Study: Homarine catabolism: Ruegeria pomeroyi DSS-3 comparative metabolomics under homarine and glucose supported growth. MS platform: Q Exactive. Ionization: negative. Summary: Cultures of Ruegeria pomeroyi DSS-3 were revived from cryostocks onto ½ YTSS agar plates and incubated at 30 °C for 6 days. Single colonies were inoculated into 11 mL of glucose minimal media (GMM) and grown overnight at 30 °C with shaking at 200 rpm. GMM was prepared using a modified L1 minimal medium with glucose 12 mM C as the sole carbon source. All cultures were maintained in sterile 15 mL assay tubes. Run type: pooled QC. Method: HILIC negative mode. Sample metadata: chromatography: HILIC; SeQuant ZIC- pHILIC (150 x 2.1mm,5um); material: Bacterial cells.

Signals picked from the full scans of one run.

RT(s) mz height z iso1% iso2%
263 146.965 2.4e5 - - -
263 236.951 5.9e4 - - -
263 152.046 4.1e4 - - -
264 313.931 2.7e5 - - -
264 63.991 1.3e5 - - -
264 126.904 9.6e4 - - -
264 248.080 5.0e4 - - -
265 61.036 9.4e4 - - -
265 123.827 4.2e4 - - -
265 250.145 3.7e4 - - -
266 117.091 5.5e4 - - -
266 135.066 4.2e4 - - -
267 205.159 2.2e5 - - -
268 178.080 6.7e4 - - -
268 315.928 4.7e4 - - -
268 273.076 4.6e4 - - -
269 261.096 1.1e5 - - -
269 314.930 8.0e4 - - -
269 339.200 4.1e4 - - -
271 115.002 3.9e4 - - -
271 241.217 3.7e4 - - -
273 135.097 5.1e4 - - -
274 164.034 5.5e4 - - -
274 226.955 5.5e4 - - -
275 61.036 8.1e4 - - -
275 157.011 4.5e4 - - -
276 132.019 3.9e4 - - -
277 118.040 1.6e5 - - -
277 180.093 1.1e5 - - -
277 212.877 3.5e4 - - -
278 61.003 7.0e4 - - -
278 164.046 4.1e4 - - -
278 164.071 3.4e4 - - -
279 156.996 6.7e4 - - -
280 164.065 1.3e5 - - -
280 173.046 6.8e4 - - -
280 116.034 5.1e4 - - -
280 110.043 4.4e4 - - -
280 123.829 3.5e4 - - -
281 124.051 1.9e5 - - -
